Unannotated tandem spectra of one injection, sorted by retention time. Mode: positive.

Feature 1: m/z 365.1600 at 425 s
365.157 | 100; 349.165 | 6; 348.188 | 2; 347.186 | 6; 347.149 | 3; 343.112 | 5; 333.130 | 5; 331.190 | 3; 331.154 | 5; 329.175 | 3; 303.158 | 7; 301.180 | 3; 301.144 | 3; 285.148 | 3; 259.169 | 3; 257.153 | 3; 231.138 | 3; 227.143 | 3; 217.123 | 3; 213.128 | 3; 203.107 | 2; 199.112 | 3; 177.091 | 3; 173.133 | 3; 173.096 | 3; 171.117 | 3; 161.097 | 3; 157.101 | 3; 145.101 | 3; 135.081 | 3; 123.081 | 3; 109.065 | 3; 107.086 | 3; 101.060 | 3; 95.086 | 4; 81.070 | 3

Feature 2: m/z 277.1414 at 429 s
277.141 | 100; 261.149 | 2; 259.133 | 5; 237.146 | 2; 237.110 | 3; 231.138 | 6; 229.144 | 2; 228.131 | 3; 217.123 | 3; 213.923 | 3; 192.110 | 2; 185.132 | 2; 173.096 | 2; 171.117 | 3; 161.096 | 2; 157.050 | 3; 145.101 | 2; 143.107 | 5; 143.086 | 2; 137.060 | 4; 133.101 | 3; 131.085 | 3; 127.075 | 3; 125.096 | 3; 123.080 | 2; 121.101 | 2; 119.085 | 2; 111.044 | 2; 109.101 | 3; 109.065 | 3; 107.085 | 3; 101.060 | 3; 95.085 | 2; 95.049 | 5; 93.070 | 2; 81.070 | 3

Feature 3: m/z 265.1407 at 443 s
265.141 | 100; 247.170 | 3; 247.132 | 2; 237.185 | 3; 229.159 | 3; 219.173 | 1; 219.138 | 1; 207.138 | 1; 201.164 | 1; 189.092 | 2; 173.096 | 1; 163.112 | 2; 159.117 | 2; 149.096 | 2; 147.116 | 1; 147.081 | 1; 145.101 | 2; 137.096 | 1; 137.060 | 2; 135.081 | 2; 133.101 | 1; 123.081 | 1; 121.101 | 2; 121.065 | 1; 119.086 | 1; 111.081 | 2; 111.044 | 2; 109.101 | 1; 107.086 | 2; 105.070 | 1; 95.086 | 2; 95.049 | 2; 93.070 | 3; 91.054 | 1; 81.070 | 2; 79.054 | 1

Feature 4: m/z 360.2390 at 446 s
343.192 | 59; 343.154 | 82; 315.158 | 78; 307.190 | 90; 289.181 | 61; 265.142 | 78; 261.186 | 100; 247.132 | 68; 191.107 | 51; 171.065 | 60; 167.107 | 63; 167.070 | 55; 159.117 | 54; 155.106 | 71; 153.091 | 60; 153.055 | 53; 151.075 | 57; 147.117 | 50; 143.071 | 59; 141.091 | 62; 137.096 | 72; 133.101 | 88; 125.060 | 54; 123.080 | 57; 121.101 | 81; 119.086 | 68; 111.044 | 91; 109.101 | 56; 109.065 | 54; 107.086 | 90; 105.070 | 53; 97.065 | 68; 95.086 | 81; 95.049 | 53; 93.070 | 76; 81.070 | 84

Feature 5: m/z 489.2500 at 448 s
489.248 | 8; 442.900 | 5; 369.228 | 7; 262.113 | 16; 261.110 | 100; 252.157 | 4; 252.129 | 9; 251.125 | 51; 217.123 | 3; 175.112 | 4; 174.953 | 3; 172.956 | 5; 147.081 | 3; 145.101 | 3; 119.086 | 3; 111.044 | 3; 109.065 | 3; 107.086 | 3; 95.086 | 3; 95.049 | 3; 89.060 | 3

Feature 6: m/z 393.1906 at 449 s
393.188 | 100; 377.197 | 4; 377.156 | 5; 375.179 | 4; 359.185 | 4; 359.148 | 3; 357.170 | 3; 331.190 | 5; 331.153 | 3; 315.157 | 4; 313.179 | 3; 269.153 | 3; 199.112 | 3; 161.096 | 4; 159.117 | 3; 159.080 | 3; 155.071 | 7; 151.076 | 5; 149.097 | 4; 145.101 | 4; 137.060 | 3; 133.101 | 4; 123.080 | 3; 119.070 | 3; 113.060 | 4; 111.044 | 3; 109.065 | 3; 101.060 | 5; 98.071 | 3; 95.086 | 4; 95.049 | 4; 93.070 | 4; 91.054 | 3; 87.044 | 8; 85.065 | 4; 81.070 | 4

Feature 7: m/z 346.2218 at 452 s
329.175 | 83; 301.179 | 58; 293.176 | 56; 279.158 | 70; 275.165 | 37; 261.149 | 68; 251.127 | 68; 247.169 | 43; 243.138 | 58; 237.111 | 43; 233.154 | 100; 219.101 | 42; 215.143 | 100; 177.091 | 40; 173.133 | 53; 151.075 | 51; 137.096 | 41; 137.060 | 63; 135.081 | 36; 133.101 | 47; 127.075 | 51; 123.080 | 42; 121.101 | 37; 121.065 | 36; 119.086 | 50; 115.039 | 36; 111.080 | 39; 109.101 | 47; 109.065 | 42; 107.086 | 52; 105.070 | 48; 95.086 | 58; 95.049 | 45; 93.070 | 45; 83.086 | 36; 81.070 | 57

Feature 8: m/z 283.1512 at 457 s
283.151 | 100; 267.159 | 10; 266.190 | 11; 265.179 | 17; 265.143 | 9; 251.129 | 13; 247.169 | 15; 233.154 | 10; 233.117 | 10; 223.132 | 11; 221.153 | 8; 205.122 | 8; 187.148 | 10; 163.112 | 9; 163.076 | 11; 159.117 | 9; 149.096 | 12; 147.117 | 9; 145.101 | 12; 137.096 | 11; 135.117 | 9; 133.101 | 10; 131.086 | 10; 123.081 | 16; 121.101 | 19; 119.086 | 12; 111.044 | 10; 109.101 | 17; 107.086 | 16; 105.070 | 9; 97.065 | 8; 95.086 | 19; 95.049 | 13; 93.070 | 13; 85.065 | 10; 81.070 | 16

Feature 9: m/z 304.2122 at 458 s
287.164 | 100; 287.127 | 36; 269.176 | 29; 263.163 | 31; 259.169 | 45; 255.149 | 35; 245.153 | 49; 241.158 | 34; 227.143 | 32; 203.106 | 30; 185.133 | 31; 173.133 | 37; 171.117 | 40; 159.117 | 48; 157.101 | 36; 149.096 | 30; 147.117 | 29; 147.081 | 33; 145.101 | 34; 137.096 | 33; 133.101 | 39; 131.085 | 37; 127.076 | 39; 123.080 | 42; 121.101 | 30; 121.065 | 30; 119.086 | 54; 113.060 | 38; 111.080 | 32; 111.045 | 37; 109.101 | 32; 107.086 | 34; 105.070 | 35; 95.086 | 62; 93.070 | 40; 81.070 | 38

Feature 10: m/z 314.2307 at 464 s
296.236 | 81; 279.161 | 49; 269.176 | 48; 265.145 | 49; 251.163 | 55; 247.134 | 30; 233.153 | 53; 233.117 | 46; 207.103 | 35; 205.124 | 31; 187.113 | 35; 179.107 | 48; 161.096 | 36; 159.118 | 34; 153.092 | 33; 137.097 | 31; 135.081 | 35; 133.101 | 55; 127.076 | 100; 125.097 | 31; 123.080 | 53; 121.102 | 31; 119.086 | 43; 113.060 | 30; 111.044 | 42; 109.101 | 57; 109.065 | 44; 107.086 | 30; 99.044 | 56; 97.065 | 33; 95.086 | 52; 95.049 | 31; 93.070 | 34; 91.055 | 35; 85.029 | 38; 81.070 | 58

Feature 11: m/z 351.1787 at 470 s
351.178 | 100; 333.169 | 5; 317.175 | 4; 317.138 | 3; 315.160 | 4; 305.127 | 10; 287.164 | 4; 287.116 | 10; 273.147 | 3; 269.106 | 3; 235.132 | 3; 217.195 | 4; 177.091 | 3; 161.133 | 3; 159.117 | 3; 157.101 | 3; 147.117 | 4; 147.080 | 3; 145.101 | 3; 137.096 | 3; 137.060 | 4; 135.080 | 3; 133.101 | 6; 121.101 | 4; 121.065 | 9; 119.085 | 4; 109.101 | 7; 109.065 | 6; 105.070 | 3; 99.044 | 3; 97.065 | 4; 95.086 | 7; 95.049 | 4; 93.070 | 5; 85.065 | 4; 81.070 | 8

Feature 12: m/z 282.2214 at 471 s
282.221 | 100; 265.179 | 2; 265.143 | 2; 247.169 | 3; 247.131 | 1; 233.154 | 1; 233.117 | 1; 229.159 | 2; 223.132 | 2; 219.138 | 1; 205.159 | 1; 205.122 | 2; 201.164 | 1; 187.148 | 1; 187.112 | 2; 181.122 | 1; 155.032 | 3; 149.096 | 1; 145.101 | 1; 137.096 | 1; 135.081 | 1; 133.101 | 1; 129.091 | 1; 125.096 | 2; 123.080 | 2; 121.101 | 1; 119.086 | 1; 109.101 | 2; 109.065 | 1; 107.086 | 2; 99.044 | 1; 97.065 | 1; 95.086 | 2; 95.049 | 1; 93.070 | 1; 81.070 | 2

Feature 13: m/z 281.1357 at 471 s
281.136 | 100; 263.164 | 1; 247.133 | 1; 235.169 | 1; 231.138 | 1; 189.128 | 1; 161.096 | 1; 151.076 | 1; 119.086 | 1; 107.085 | 1; 95.049 | 1; 81.070 | 1

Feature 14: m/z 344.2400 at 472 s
327.192 | 30; 327.157 | 36; 299.163 | 37; 291.195 | 100; 285.148 | 34; 277.180 | 43; 273.185 | 51; 249.149 | 49; 171.117 | 34; 167.107 | 30; 165.091 | 35; 157.102 | 29; 153.091 | 33; 149.096 | 48; 147.117 | 36; 145.101 | 31; 137.096 | 51; 135.081 | 38; 133.101 | 51; 131.085 | 37; 123.080 | 44; 121.101 | 38; 121.065 | 33; 119.086 | 34; 111.044 | 29; 109.101 | 59; 109.065 | 45; 107.086 | 49; 105.070 | 40; 99.044 | 35; 97.065 | 38; 95.086 | 64; 95.049 | 45; 93.070 | 54; 81.070 | 57; 79.054 | 29

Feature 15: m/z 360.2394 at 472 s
343.191 | 52; 343.153 | 64; 315.196 | 44; 315.160 | 56; 307.190 | 44; 297.148 | 46; 265.144 | 100; 247.170 | 54; 247.132 | 43; 233.116 | 84; 188.128 | 43; 187.112 | 69; 165.092 | 40; 151.112 | 43; 149.096 | 59; 147.117 | 50; 145.101 | 56; 135.117 | 42; 135.080 | 43; 133.101 | 70; 131.086 | 41; 123.081 | 63; 121.101 | 75; 119.085 | 68; 113.964 | 45; 111.044 | 71; 109.101 | 59; 109.065 | 62; 107.086 | 73; 105.070 | 51; 99.044 | 49; 97.065 | 57; 95.086 | 96; 93.070 | 68; 87.044 | 43; 81.070 | 64

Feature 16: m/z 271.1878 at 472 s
271.223 | 6; 271.188 | 100

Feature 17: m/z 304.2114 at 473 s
304.208 | 53; 287.200 | 37; 287.164 | 96; 287.127 | 33; 263.126 | 45; 259.169 | 66; 245.154 | 47; 245.115 | 48; 241.159 | 29; 187.112 | 29; 175.112 | 36; 175.075 | 29; 173.133 | 32; 173.096 | 29; 171.117 | 44; 163.076 | 30; 159.117 | 50; 157.101 | 36; 149.096 | 40; 145.101 | 33; 137.096 | 39; 133.102 | 58; 131.085 | 33; 127.112 | 56; 127.075 | 37; 125.060 | 34; 121.101 | 52; 119.086 | 61; 111.081 | 29; 109.101 | 83; 109.065 | 37; 107.086 | 55; 95.086 | 100; 93.070 | 37; 83.086 | 35; 81.070 | 54

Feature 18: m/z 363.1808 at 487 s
363.178 | 100; 347.186 | 3; 346.166 | 2; 345.170 | 3; 331.152 | 3; 329.174 | 3; 327.159 | 2; 317.174 | 3; 301.179 | 2; 299.164 | 3; 281.136 | 3; 233.113 | 2; 187.112 | 2; 179.107 | 2; 171.118 | 2; 167.070 | 2; 159.117 | 2; 156.074 | 3; 155.070 | 4; 151.076 | 4; 149.096 | 2; 149.023 | 3; 137.060 | 2; 133.101 | 3; 123.080 | 3; 119.085 | 3; 113.060 | 2; 109.101 | 2; 107.085 | 3; 95.086 | 3; 95.049 | 2; 93.070 | 2; 90.977 | 2; 87.044 | 2; 83.049 | 2; 81.070 | 3

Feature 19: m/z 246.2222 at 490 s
246.222 | 100; 229.160 | 1; 229.123 | 2; 228.232 | 1; 215.128 | 1; 206.191 | 7; 203.003 | 1; 201.128 | 1; 187.149 | 1; 187.112 | 1; 186.128 | 1; 183.117 | 1; 179.107 | 1; 173.132 | 1; 172.956 | 24; 165.114 | 1; 160.112 | 1; 159.117 | 1; 151.112 | 1; 148.087 | 1; 145.102 | 1; 133.101 | 1; 131.086 | 1; 127.075 | 3; 124.087 | 30; 119.086 | 1; 109.101 | 1; 109.065 | 1; 107.086 | 1; 105.070 | 1; 95.085 | 1; 83.086 | 1; 81.070 | 1

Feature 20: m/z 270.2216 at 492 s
270.221 | 100; 253.180 | 1; 235.169 | 1; 221.154 | 1; 193.123 | 1; 175.148 | 1; 175.112 | 1; 161.132 | 1; 155.070 | 1; 119.086 | 1; 111.044 | 1; 109.101 | 1; 109.065 | 1; 107.086 | 1; 95.086 | 1; 93.070 | 1; 81.070 | 1

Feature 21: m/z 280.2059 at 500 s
280.206 | 100; 263.164 | 2; 245.154 | 1; 235.170 | 1; 220.060 | 1; 217.159 | 1; 203.143 | 1; 189.091 | 1; 169.086 | 1; 161.096 | 1; 151.076 | 1; 149.133 | 1; 149.096 | 1; 137.097 | 1; 135.117 | 1; 123.081 | 1; 121.101 | 1; 119.086 | 1; 107.086 | 1; 105.070 | 1; 95.086 | 1; 95.049 | 1; 93.070 | 1; 91.054 | 1; 81.070 | 1

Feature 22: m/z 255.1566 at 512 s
255.157 | 100; 195.138 | 1

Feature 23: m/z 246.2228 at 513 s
246.222 | 100; 229.160 | 1; 229.123 | 2; 215.107 | 1; 211.112 | 1; 206.132 | 1; 201.127 | 1; 187.148 | 1; 187.112 | 2; 183.117 | 1; 177.128 | 1; 173.133 | 1; 173.096 | 1; 169.101 | 1; 163.111 | 1; 159.117 | 1; 157.101 | 1; 148.087 | 1; 145.101 | 1; 135.117 | 1; 133.101 | 1; 133.065 | 1; 131.085 | 1; 124.087 | 25; 119.086 | 1; 109.065 | 1; 107.085 | 1; 105.070 | 1; 91.054 | 1; 81.070 | 1

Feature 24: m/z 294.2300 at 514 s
172.141 | 14; 171.138 | 100

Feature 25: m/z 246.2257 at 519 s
246.222 | 100; 229.159 | 1; 229.123 | 2; 215.107 | 3; 211.112 | 1; 201.128 | 1; 187.148 | 1; 187.112 | 2; 173.096 | 1; 172.955 | 1; 169.101 | 1; 165.114 | 1; 164.151 | 1; 163.112 | 1; 161.096 | 1; 159.117 | 1; 159.081 | 1; 157.101 | 1; 148.087 | 1; 145.102 | 1; 135.081 | 1; 133.101 | 1; 131.086 | 1; 124.087 | 26; 119.086 | 1; 107.086 | 1; 105.070 | 1; 93.070 | 1; 83.086 | 1; 81.070 | 1

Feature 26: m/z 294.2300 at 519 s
172.141 | 13; 171.138 | 100

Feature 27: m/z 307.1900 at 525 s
307.188 | 100; 291.104 | 4; 290.184 | 2; 289.228 | 5; 289.179 | 3; 276.232 | 2; 266.143 | 2; 205.122 | 2; 173.081 | 55; 171.138 | 11; 161.096 | 3; 159.117 | 2; 149.096 | 2; 145.122 | 25; 145.101 | 2; 139.075 | 2; 137.096 | 2; 135.080 | 3; 129.055 | 74; 123.080 | 3; 121.101 | 3; 121.065 | 3; 119.086 | 2; 111.081 | 3; 107.085 | 3; 105.070 | 2; 101.060 | 44; 99.044 | 26; 95.086 | 4; 95.049 | 2; 93.070 | 2; 89.060 | 17

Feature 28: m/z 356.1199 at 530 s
325.094 | 41; 324.093 | 100; 321.206 | 2; 320.153 | 4; 319.152 | 9; 309.062 | 4; 308.062 | 9; 297.045 | 3; 292.032 | 2; 288.921 | 3; 285.026 | 5; 284.026 | 17; 283.027 | 3; 282.046 | 4; 266.016 | 3; 240.232 | 3; 220.935 | 6; 193.087 | 3; 167.071 | 4; 139.076 | 3; 95.087 | 2; 90.978 | 5

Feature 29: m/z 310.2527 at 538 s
310.253 | 100; 305.127 | 1; 287.116 | 2; 95.086 | 1

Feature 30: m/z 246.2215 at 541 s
246.222 | 100; 229.159 | 1; 229.123 | 2; 201.128 | 1; 187.112 | 2; 173.096 | 1; 172.956 | 6; 165.114 | 1; 159.117 | 1; 148.087 | 1; 145.101 | 1; 131.086 | 1; 124.087 | 42; 119.086 | 1

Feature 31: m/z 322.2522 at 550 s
322.253 | 100; 305.210 | 1; 305.176 | 1; 287.200 | 1; 287.164 | 1; 277.215 | 1; 259.168 | 1; 251.126 | 1; 173.132 | 1; 165.092 | 1; 161.096 | 1; 159.117 | 1; 153.054 | 1; 151.112 | 1; 147.117 | 1; 145.101 | 1; 137.097 | 1; 135.081 | 1; 133.101 | 1; 125.060 | 1; 123.117 | 1; 123.080 | 1; 121.101 | 1; 119.086 | 1; 111.044 | 1; 109.101 | 1; 109.065 | 1; 109.028 | 1; 107.085 | 1; 105.070 | 1; 97.065 | 1; 95.086 | 1; 95.049 | 1; 93.070 | 1; 83.086 | 1; 81.070 | 1

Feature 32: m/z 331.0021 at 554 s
176.989 | 11; 174.992 | 5; 100.988 | 3; 98.984 | 100

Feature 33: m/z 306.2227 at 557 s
306.221 | 100; 289.180 | 3; 271.169 | 1; 261.184 | 1; 243.174 | 1; 189.091 | 1; 180.139 | 1; 179.107 | 1; 177.127 | 1; 175.097 | 1; 161.096 | 1; 159.117 | 1; 157.123 | 1; 153.091 | 1; 145.122 | 1; 143.070 | 1; 137.060 | 1; 135.081 | 1; 133.101 | 1; 127.075 | 1; 125.096 | 2; 123.080 | 1; 119.086 | 1; 115.075 | 1; 115.039 | 2; 111.080 | 1; 111.044 | 1; 109.101 | 1; 107.086 | 1; 97.101 | 1; 95.086 | 1; 95.049 | 1; 89.060 | 1; 85.101 | 2; 83.086 | 1; 81.070 | 2

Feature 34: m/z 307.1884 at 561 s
307.188 | 100; 291.195 | 1; 289.179 | 2; 275.164 | 2; 273.186 | 2; 271.205 | 1; 255.160 | 1; 247.205 | 2; 247.169 | 2; 241.100 | 1; 237.149 | 1; 233.154 | 3; 223.133 | 3; 205.123 | 4; 187.112 | 2; 181.086 | 1; 177.128 | 1; 173.133 | 1; 163.112 | 1; 159.117 | 2; 153.091 | 2; 145.102 | 2; 135.081 | 2; 133.101 | 2; 127.076 | 1; 125.096 | 1; 121.101 | 2; 119.085 | 1; 115.039 | 2; 109.101 | 2; 109.065 | 1; 107.086 | 2; 95.085 | 2; 95.049 | 1; 93.070 | 2; 81.070 | 2

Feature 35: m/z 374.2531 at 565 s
333.204 | 96; 307.192 | 53; 297.132 | 73; 293.135 | 100; 289.180 | 75; 271.152 | 83; 261.185 | 52; 247.169 | 56; 229.159 | 44; 211.148 | 51; 181.086 | 41; 167.107 | 44; 151.112 | 42; 151.075 | 55; 147.080 | 43; 145.101 | 49; 143.070 | 76; 137.096 | 44; 135.117 | 42; 135.080 | 45; 133.101 | 44; 129.054 | 46; 123.081 | 42; 121.101 | 78; 119.086 | 70; 115.075 | 42; 113.060 | 62; 111.081 | 61; 111.044 | 55; 109.101 | 52; 107.086 | 60; 97.065 | 48; 95.086 | 56; 93.070 | 62; 85.065 | 47; 81.070 | 91

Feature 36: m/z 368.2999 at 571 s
368.295 | 53; 352.279 | 4; 351.276 | 15; 350.284 | 17; 333.206 | 3; 333.167 | 8; 328.196 | 3; 327.192 | 8; 319.191 | 5; 301.179 | 3; 240.153 | 7; 239.149 | 55; 213.112 | 3; 199.096 | 4; 195.123 | 5; 181.086 | 7; 177.112 | 10; 153.091 | 15; 151.097 | 6; 135.081 | 4; 134.089 | 6; 133.086 | 66; 125.096 | 3; 121.101 | 3; 119.086 | 3; 109.101 | 3; 109.065 | 4; 107.085 | 5; 105.070 | 3; 95.086 | 5; 95.049 | 3; 93.070 | 4; 90.063 | 4; 89.060 | 100; 87.044 | 4; 81.070 | 3

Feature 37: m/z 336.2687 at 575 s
336.269 | 100; 180.099 | 2; 133.101 | 1; 129.052 | 1; 127.037 | 1

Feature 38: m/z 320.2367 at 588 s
305.212 | 100; 291.195 | 34; 287.200 | 71; 277.215 | 38; 273.148 | 38; 219.138 | 42; 193.122 | 50; 173.132 | 30; 171.138 | 32; 165.091 | 35; 163.075 | 36; 159.117 | 34; 147.117 | 46; 145.101 | 33; 137.060 | 43; 135.116 | 41; 135.080 | 30; 133.101 | 41; 123.117 | 30; 123.081 | 37; 121.101 | 46; 119.085 | 52; 113.096 | 39; 111.080 | 34; 111.044 | 32; 109.101 | 54; 109.065 | 36; 107.086 | 70; 105.070 | 30; 99.044 | 31; 95.086 | 99; 95.049 | 48; 93.070 | 35; 91.054 | 32; 85.065 | 32; 81.070 | 51

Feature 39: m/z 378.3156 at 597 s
378.316 | 100; 360.268 | 1; 347.220 | 1; 346.310 | 1; 343.189 | 1; 337.177 | 1; 163.112 | 1; 163.076 | 1; 159.117 | 1; 151.112 | 1; 149.096 | 1; 147.117 | 1; 145.101 | 1; 139.075 | 1; 135.117 | 1; 135.080 | 1; 133.101 | 1; 125.060 | 1; 123.080 | 1; 121.101 | 1; 121.065 | 1; 119.085 | 1; 111.081 | 1; 109.101 | 1; 109.065 | 1; 107.086 | 1; 105.070 | 1; 97.065 | 1; 95.085 | 1; 95.049 | 1; 93.070 | 1; 91.054 | 1; 87.044 | 1; 83.086 | 1; 81.070 | 1

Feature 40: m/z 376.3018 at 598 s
376.301 | 100; 359.349 | 1; 358.348 | 2; 335.163 | 1; 299.200 | 1; 291.194 | 1; 259.169 | 1; 257.190 | 1; 227.127 | 1; 175.111 | 1; 173.117 | 1; 163.076 | 1; 157.101 | 1; 151.111 | 1; 151.075 | 1; 147.117 | 1; 135.080 | 1; 133.101 | 1; 123.080 | 1; 121.101 | 1; 119.086 | 1; 113.060 | 1; 109.101 | 1; 107.085 | 1; 101.071 | 1; 95.086 | 1; 93.070 | 1; 87.044 | 1; 83.086 | 1; 81.070 | 1

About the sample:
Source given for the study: environmental samples
Mass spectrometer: Q Exactive
Preparation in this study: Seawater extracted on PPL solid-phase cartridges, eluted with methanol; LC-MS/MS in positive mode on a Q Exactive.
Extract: PPL solid-phase extraction
Material: seawater dissolved organic matter
Method: positive mode
Data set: Marine DOM Hawaii K-Bay Survey
Tags: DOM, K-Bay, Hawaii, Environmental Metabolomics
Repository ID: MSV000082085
